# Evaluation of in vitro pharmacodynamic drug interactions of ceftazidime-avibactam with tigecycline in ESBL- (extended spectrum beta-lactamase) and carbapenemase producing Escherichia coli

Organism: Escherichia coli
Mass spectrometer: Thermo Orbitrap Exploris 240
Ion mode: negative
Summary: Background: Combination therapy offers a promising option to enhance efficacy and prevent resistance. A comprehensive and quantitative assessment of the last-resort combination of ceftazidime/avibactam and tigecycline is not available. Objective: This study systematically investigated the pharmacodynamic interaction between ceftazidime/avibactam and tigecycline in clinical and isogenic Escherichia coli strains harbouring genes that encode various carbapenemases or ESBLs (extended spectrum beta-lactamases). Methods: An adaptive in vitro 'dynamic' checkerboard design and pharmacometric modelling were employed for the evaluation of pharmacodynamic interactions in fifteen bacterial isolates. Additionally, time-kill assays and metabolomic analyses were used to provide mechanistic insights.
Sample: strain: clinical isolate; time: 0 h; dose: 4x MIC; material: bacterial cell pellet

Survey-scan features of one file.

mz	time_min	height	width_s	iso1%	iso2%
166.8368	7.77	4.1e5	4	-	-
133.0523	7.77	2.4e5	6	-	-
234.9313	7.77	9.4e4	16	-	-
132.8866	7.78	9.5e5	5	-	-
329.9230	7.78	1.6e5	8	-	-
311.9124	7.78	1.4e5	7	-	-
172.8426	7.78	7.9e4	14	-	-
330.9193	7.80	6.2e5	8	22	44
133.0523	7.81	2.9e5	3	-	-
131.0352	7.82	2.1e5	3	-	-
275.9354	7.82	1.0e5	15	-	-
198.9546	7.83	7.2e5	16	-	-
276.9318	7.83	3.1e5	15	-	-
60.0174	7.85	8.7e5	3	-	-
70.9462	7.86	1.6e5	9	-	-
142.9731	7.86	8.9e4	9	-	-
173.0821	7.87	3.4e5	11	11	-
72.9432	7.87	1.2e5	11	-	-
129.0325	7.87	7.6e4	9	-	-
112.9994	7.87	7.5e4	15	-	-
73.0296	7.88	7.4e5	11	4	-
133.0522	7.88	4.9e5	6	-	-
187.0978	7.88	4.2e5	10	11	-
145.0508	7.88	3.8e5	9	7	-
159.0665	7.88	2.1e5	11	-	-
201.1134	7.88	1.4e5	9	-	-
99.0089	7.88	1.3e5	9	-	-
215.1290	7.88	1.2e5	9	-	-
131.0351	7.89	4.0e5	8	7	-
121.0329	7.89	1.2e5	9	-	-
140.9761	7.89	8.5e4	8	-	-
164.8398	7.90	5.6e5	5	-	-
116.0355	7.90	3.3e5	13	8	13
112.9858	7.90	3.1e5	15	-	-
151.0264	7.90	1.6e5	14	-	-
102.0198	7.90	1.0e5	13	-	-
129.0195	7.90	8.9e4	11	-	-
105.0195	7.92	1.9e5	9	-	-
144.0304	7.92	7.2e4	9	-	-
258.9212	7.93	3.9e5	16	-	-
63.9927	7.93	7.3e4	12	-	-
75.0088	7.94	4.7e5	18	-	-
183.9308	7.94	1.5e5	3	-	-
142.0512	7.94	1.2e5	18	-	-
135.0314	7.94	1.0e5	17	-	-
135.0761	7.94	9.2e4	40	-	-
88.0041	7.95	2.4e5	14	-	-
257.9249	7.95	9.3e4	16	-	-
164.8398	7.96	1.4e6	4	-	-
141.0171	7.96	8.1e5	3	-	-
210.9318	7.96	5.1e5	5	-	-
250.9818	7.96	1.9e5	6	-	-
336.8988	7.96	1.3e5	6	-	-
147.0680	7.96	1.1e5	13	-	-
252.9789	7.96	8.1e4	5	-	-
208.9348	7.97	1.2e6	5	-	-
92.9281	7.97	8.4e5	15	-	-
132.8865	7.97	8.1e5	9	-	-
94.9252	7.97	5.7e5	13	-	-
276.9781	7.97	3.5e5	4	-	-
286.9122	7.97	2.3e5	6	-	-
159.8454	7.97	1.8e5	6	-	-
300.9682	7.97	1.6e5	5	-	-
278.9751	7.97	1.4e5	6	-	-
209.9344	7.97	1.3e5	4	-	-
98.0249	7.97	1.3e5	19	-	-
129.0559	7.97	1.1e5	73	-	-
215.0331	7.97	9.5e4	8	-	-
288.9092	7.97	9.3e4	6	-	-
119.0352	7.97	8.9e4	63	-	-
275.9818	7.97	8.5e4	4	-	-
194.9559	7.97	8.4e4	7	-	-
162.8426	7.98	1.9e6	5	-	-
159.9057	7.98	1.4e6	4	7	8
167.8347	7.98	7.8e5	6	-	-
164.8369	7.98	7.7e5	3	-	-
166.8352	7.98	6.3e5	4	-	-
194.9061	7.98	3.3e5	4	-	-
176.9813	7.98	2.5e5	45	-	-
161.8425	7.98	2.5e5	5	-	-
179.9558	7.98	2.0e5	4	17	55
187.0726	7.98	9.4e4	4	-	-
169.8317	7.98	8.0e4	5	-	-
157.0872	7.98	7.4e4	55	-	-
174.8292	7.99	1.4e6	4	-	-
134.8949	7.99	1.1e6	6	-	-
186.9249	7.99	5.8e5	4	-	-
166.8364	7.99	4.7e5	5	-	-
136.8919	7.99	4.0e5	6	-	-
206.9748	7.99	2.3e5	3	-	-
201.8023	7.99	1.7e5	5	-	-
135.8950	7.99	1.4e5	6	-	-
183.9273	7.99	9.5e4	3	-	-
118.9697	7.99	8.3e4	11	-	-
60.0180	7.99	8.1e4	7	-	-
213.8800	7.99	7.5e4	4	-	-
141.0172	8.01	2.0e6	3	-	-
195.8111	8.01	1.6e6	4	3	-
164.8363	8.01	8.4e5	3	-	-
132.8681	8.01	7.8e5	5	-	-
259.8164	8.01	7.4e5	3	-	-
174.8274	8.01	6.3e5	4	17	77
110.8992	8.01	4.3e5	6	-	-
134.8651	8.01	4.2e5	5	-	-
297.2437	8.01	2.5e5	56	25	-
134.8663	8.01	2.3e5	6	-	-
158.8470	8.01	2.3e5	6	-	-
219.8456	8.01	2.2e5	3	-	-
174.8398	8.01	2.0e5	3	-	-
136.8635	8.01	2.0e5	6	-	-
189.8617	8.01	1.7e5	3	-	-
221.8427	8.01	1.6e5	3	-	-
101.0246	8.01	1.4e5	9	-	-
210.9465	8.01	1.4e5	3	-	-
258.8192	8.01	1.2e5	3	-	-
256.8222	8.01	1.1e5	3	-	-
253.8271	8.01	1.1e5	3	-	-
119.9472	8.01	1.0e5	5	-	-
105.9896	8.01	1.0e5	4	-	-
90.0189	8.01	9.7e4	14	-	-
112.8962	8.01	8.8e4	5	-	-
316.7231	8.01	7.5e4	3	-	-
261.8136	8.01	7.4e4	3	-	-
257.8194	8.02	1.9e6	3	-	-
255.8224	8.02	1.9e6	3	-	-
153.8689	8.02	4.4e5	3	-	-
155.8659	8.02	3.0e5	4	-	-
192.9588	8.02	2.2e5	10	-	-
123.9023	8.02	1.5e5	4	-	-
167.8369	8.02	1.4e5	4	-	-
169.8341	8.02	1.4e5	4	-	-
187.8613	8.02	1.2e5	2	-	-
146.9662	8.02	1.2e5	3	-	-
193.8159	8.02	1.1e5	3	-	-
332.6971	8.02	7.5e4	3	-	-
61.0182	8.03	1.8e6	5	-	-
89.0245	8.03	1.1e6	19	-	-
108.9021	8.03	5.8e5	7	-	-
115.0402	8.03	9.9e4	54	-	-
85.9997	8.03	7.6e4	7	-	-
116.9727	8.04	2.8e5	7	-	-
102.0562	8.04	1.7e5	6	-	-
87.0089	8.04	1.7e5	43	-	-
231.0357	8.04	1.1e5	2	-	-
94.9655	8.04	7.2e4	7	-	-
117.0195	8.05	1.8e6	5	-	-
221.0309	8.05	3.9e5	2	-	-
156.9863	8.05	2.5e5	3	-	-
179.0384	8.05	1.5e5	4	-	-
240.9698	8.05	9.5e4	45	-	-
85.0296	8.05	7.5e4	2	-	-
89.0245	8.06	9.9e5	11	-	-
304.8563	8.06	1.0e5	5	-	-
402.8337	8.06	9.3e4	7	-	-
404.8311	8.06	8.3e4	6	-	-
306.8536	8.06	8.1e4	5	-	-
156.9859	8.07	4.6e5	6	-	-
156.9836	8.07	1.1e5	9	-	-
598.7872	8.07	7.3e4	7	-	-
118.9309	8.08	1.2e5	8	-	-
412.8624	8.08	1.0e5	7	-	-
502.8079	8.08	9.8e4	7	-	-
60.0172	8.08	7.9e4	4	-	-
398.9780	8.08	7.7e4	11	-	-
524.8548	8.09	5.7e5	7	12	72
622.8314	8.09	3.8e5	6	15	73
494.9570	8.09	2.3e5	9	-	-
230.9235	8.09	1.9e5	6	-	-
430.8733	8.09	1.1e5	7	-	-
136.9418	8.09	9.0e4	8	-	-
510.8390	8.09	8.4e4	7	-	-
414.8600	8.09	8.3e4	7	-	-
626.8269	8.09	8.3e4	6	-	-
328.9009	8.10	1.0e6	7	8	44
426.8781	8.10	9.6e5	7	9	65
534.8835	8.10	5.7e5	6	11	39
240.9525	8.10	3.1e5	7	-	-
720.8082	8.10	2.1e5	6	19	65
630.9018	8.10	1.7e5	8	21	39
732.8352	8.10	1.1e5	6	-	-
818.7852	8.10	1.0e5	6	21	91
332.8962	8.10	9.9e4	8	-	-
528.8500	8.10	9.8e4	6	-	-
728.8788	8.10	7.8e4	8	-	-
646.8759	8.11	1.9e6	6	15	44
338.9297	8.11	1.2e6	8	9	24
436.9069	8.11	1.1e6	7	11	28
744.8527	8.11	7.8e5	5	19	42
632.8602	8.11	4.0e5	6	19	41
454.9181	8.11	2.9e5	6	-	-
159.9655	8.11	2.3e5	15	-	-
552.8947	8.11	2.2e5	6	-	-
356.9418	8.11	1.8e5	6	-	-
650.8716	8.11	1.5e5	6	-	-
232.9211	8.11	9.3e4	8	-	-
60.9894	8.11	9.1e4	6	-	-
748.8496	8.11	8.0e4	5	-	-
518.9095	8.11	7.2e4	11	-	-
396.9802	8.12	2.5e5	11	22	-
842.8295	8.12	1.7e5	6	42	93
730.8370	8.12	1.6e5	6	-	-
412.9577	8.12	1.4e5	13	-	-
510.9345	8.13	1.3e5	11	-	-
227.2019	8.13	1.1e5	43	-	-
534.9233	8.13	9.3e4	9	-	-
506.8886	8.13	8.2e4	9	-	-
128.9597	8.13	7.3e4	9	-	-
61.0182	8.14	2.1e6	7	4	-
434.9486	8.14	6.3e5	10	-	-
144.9736	8.14	3.2e5	9	-	-
532.9252	8.14	3.2e5	8	-	-
156.9652	8.14	2.7e5	4	-	-
314.9804	8.14	1.7e5	18	-	-
453.8971	8.14	1.1e5	7	-	-
156.9992	8.14	1.0e5	5	-	-
408.9121	8.14	8.3e4	9	-	-
336.9714	8.15	5.4e5	11	-	-
158.9952	8.15	5.3e5	5	-	-
299.0026	8.15	2.9e5	16	-	-
338.9695	8.15	1.0e5	11	-	-
496.9547	8.15	8.1e4	9	-	-
61.0182	8.17	2.0e6	7	4	-
238.9942	8.17	2.6e5	13	-	-
420.9330	8.18	8.2e4	12	-	-
61.0182	8.20	2.0e6	4	-	-
60.0166	8.20	9.3e4	3	-	-
391.1536	8.20	7.9e4	13	-	-
85.0296	8.22	9.5e4	12	-	-
61.9884	8.23	1.1e6	5	-	-
266.0786	8.23	8.1e4	11	-	-
221.0309	8.24	5.2e5	7	7	-
235.9739	8.24	2.6e5	50	-	-
179.0383	8.24	1.8e5	6	-	-
352.2135	8.24	1.7e5	9	22	-
158.9958	8.24	1.5e5	3	-	-
221.1548	8.24	8.4e4	13	-	-
313.1828	8.24	7.9e4	4	-	-
89.0245	8.25	8.4e5	16	-	-
73.0296	8.27	3.1e5	8	-	-
134.0474	8.27	1.0e5	40	8	-
141.0190	8.27	9.8e4	4	-	-
61.9884	8.28	1.4e6	3	-	-
156.9927	8.28	3.0e5	2	-	-
201.0257	8.31	1.6e6	46	-	-
127.0014	8.31	2.9e5	13	5	-
234.9760	8.31	1.5e5	50	-	-
61.0181	8.32	1.9e6	3	-	-
61.9884	8.32	1.8e6	3	-	-
132.8680	8.33	2.2e5	5	-	-
61.9884	8.34	2.1e6	3	-	-
146.9661	8.34	1.9e5	3	-	-
217.0032	8.35	1.4e6	42	-	-
83.0251	8.37	7.0e5	6	-	-
127.0015	8.37	2.5e5	24	-	-
105.9896	8.37	7.4e4	36	-	-
142.9754	8.38	4.2e5	4	-	-
143.9916	8.38	1.1e5	12	-	-
218.0066	8.38	8.1e4	43	-	-
61.0181	8.41	2.0e6	7	-	-
162.9401	8.43	5.9e5	11	-	-
142.9754	8.43	3.2e5	3	-	-
123.9022	8.44	1.7e5	33	-	-
180.9238	8.44	1.3e5	16	-	-
125.9005	8.44	7.4e4	32	-	-
146.9661	8.46	1.4e6	6	-	-
179.0383	8.46	8.3e4	4	-	-
73.0296	8.47	3.1e5	14	-	-
142.9755	8.47	2.7e5	2	-	-
136.8634	8.48	1.0e5	12	-	-
202.0265	8.49	1.8e5	50	-	-
202.0292	8.49	9.6e4	42	-	-
61.0181	8.50	1.9e6	6	-	-
146.9661	8.52	1.5e6	4	-	-
215.0330	8.52	9.0e4	27	-	-
203.0233	8.53	2.2e5	51	-	-
179.0383	8.53	7.4e4	3	-	-
61.0182	8.54	1.8e6	4	-	-
156.9937	8.55	8.2e4	3	-	-
162.9402	8.57	2.9e5	3	-	-
136.8634	8.57	9.1e4	6	-	-
146.9661	8.58	1.5e6	3	-	-
61.0182	8.59	1.9e6	12	-	-
162.9402	8.60	2.6e5	11	-	-
132.9466	8.60	9.4e4	11	-	-
250.9818	8.60	8.3e4	21	-	-
146.9662	8.63	1.4e6	7	-	-
85.9997	8.63	1.0e5	34	-	-
73.0296	8.65	3.0e5	4	-	-
155.0020	8.65	2.6e5	31	-	-
168.8365	8.67	3.1e5	4	-	-
134.8651	8.67	2.7e5	14	-	-
134.8663	8.70	1.3e5	14	-	-
65.0146	8.70	1.3e5	50	-	-
132.8680	8.71	5.2e5	24	-	-
168.8365	8.71	4.4e5	3	-	-
136.8634	8.71	1.3e5	9	-	-
208.9348	8.74	1.2e5	14	-	-
170.8335	8.75	8.3e5	9	5	45
168.8365	8.75	5.3e5	3	-	-
134.8949	8.75	3.4e5	7	-	-
155.0020	8.75	2.7e5	9	3	-
174.8293	8.75	1.6e5	8	-	-
136.8919	8.75	1.0e5	7	-	-
201.0258	8.76	1.5e6	6	-	-
116.9287	8.76	9.3e4	11	-	-
194.9061	8.76	7.4e4	8	-	-
136.8635	8.77	1.0e5	3	-	-
119.9472	8.78	2.3e5	14	-	-
180.9239	8.78	7.7e4	2	-	-
83.0252	8.79	4.9e5	6	-	-
265.0752	8.80	2.1e6	3	9	-
221.0309	8.80	2.1e6	3	-	-
159.0777	8.80	3.8e5	4	-	-
85.0296	8.80	3.8e5	3	-	-
299.0066	8.80	2.0e5	3	-	-
352.2139	8.80	1.9e5	3	-	-
258.1825	8.80	1.4e5	2	-	-
688.4922	8.80	1.2e5	40	-	-
244.0554	8.80	9.2e4	3	-	-
116.9726	8.81	1.4e6	2	-	-
320.9973	8.81	5.2e5	4	-	-
241.0809	8.81	1.9e5	2	-	-
403.0008	8.82	9.9e5	4	-	-
143.9916	8.82	8.1e5	4	-	-
567.0060	8.82	7.9e5	4	-	-
731.0126	8.82	3.0e5	2	-	-
390.0015	8.82	2.6e5	6	-	-
345.0162	8.82	2.5e5	2	-	-
470.9881	8.82	2.1e5	3	-	-
529.0383	8.82	2.0e5	3	-	-
472.0041	8.82	1.8e5	4	-	-
463.0127	8.82	1.7e5	3	-	-
509.0219	8.82	1.5e5	2	-	-
61.2264	8.83	1.7e6	2	-	-
485.0035	8.83	9.8e5	4	-	-
196.9945	8.83	3.3e5	2	-	-
444.9853	8.84	1.7e6	7	-	-
526.9882	8.84	1.2e6	9	-	-
118.9697	8.84	1.1e6	6	-	-
620.0230	8.84	8.5e5	12	-	-
282.9758	8.84	4.6e5	6	-	-
76.2564	8.84	3.8e5	2	-	-
528.9849	8.84	3.4e5	11	-	-
701.0225	8.85	2.2e6	12	19	-
209.0045	8.85	1.9e6	15	11	-
280.9788	8.85	1.0e6	9	-	-
783.0251	8.85	7.9e5	12	41	-
447.0353	8.85	7.2e5	12	-	-
872.0363	8.85	6.6e5	11	-	-
690.9936	8.85	5.0e5	11	-	-
446.9824	8.85	5.0e5	7	-	-
365.0323	8.85	4.6e5	26	-	-
865.0285	8.85	4.4e5	8	-	-
831.5369	8.85	3.7e5	5	-	-
539.0217	8.85	2.5e5	4	-	-
610.9879	8.85	2.4e5	11	-	-
319.0388	8.85	2.2e5	4	-	-
772.9964	8.85	1.9e5	6	-	-
362.9824	8.86	2.1e6	11	11	-
756.0394	8.86	1.4e6	8	-	-
79.4496	8.86	6.2e5	9	-	-
790.0328	8.86	6.1e5	6	-	-
76.2564	8.86	4.5e5	4	-	-
523.0012	8.86	3.2e5	10	-	-
172.9581	8.86	2.8e5	4	-	-
198.9757	8.86	2.4e5	4	-	-
797.5431	8.87	1.2e6	9	-	-
608.9909	8.87	5.7e5	11	-	-
749.0312	8.87	4.7e5	3	-	-
96.7575	8.87	4.2e5	7	-	-
358.9954	8.87	3.0e5	11	-	-
117.2585	8.87	2.9e5	9	-	-
276.9919	8.87	2.6e5	9	-	-
621.0243	8.87	2.5e5	10	-	-
374.0146	8.88	1.0e6	13	31	-
472.0374	8.88	4.2e5	14	-	-
427.0191	8.88	2.4e5	24	-	-
387.0103	8.89	1.6e6	11	-	-
70.3380	8.89	1.4e6	11	-	-
551.0047	8.89	6.7e5	11	-	-
387.0480	8.89	6.6e5	11	-	-
727.0190	8.89	2.2e5	4	-	-
879.5460	8.90	1.1e6	10	112	-
831.0351	8.90	8.7e5	6	-	-
305.0381	8.90	5.2e5	12	-	-
76.2565	8.90	4.2e5	5	-	-
881.0489	8.90	3.8e5	9	-	-
872.5383	8.90	3.3e5	8	-	-
538.0204	8.91	1.0e6	12	-	-
799.0464	8.91	6.1e5	11	-	-
364.9794	8.93	5.6e5	10	-	-
61.3379	8.93	3.7e5	9	-	-
223.0652	8.93	2.5e5	14	-	-
469.0494	8.94	8.6e5	8	-	-
756.5411	8.94	6.6e5	4	-	-
386.9248	8.94	6.3e5	11	-	-
304.9499	8.94	6.1e5	13	-	-
468.8940	8.94	3.9e5	10	-	-
550.8569	8.94	2.6e5	10	-	-
223.0670	8.94	1.9e5	7	-	-
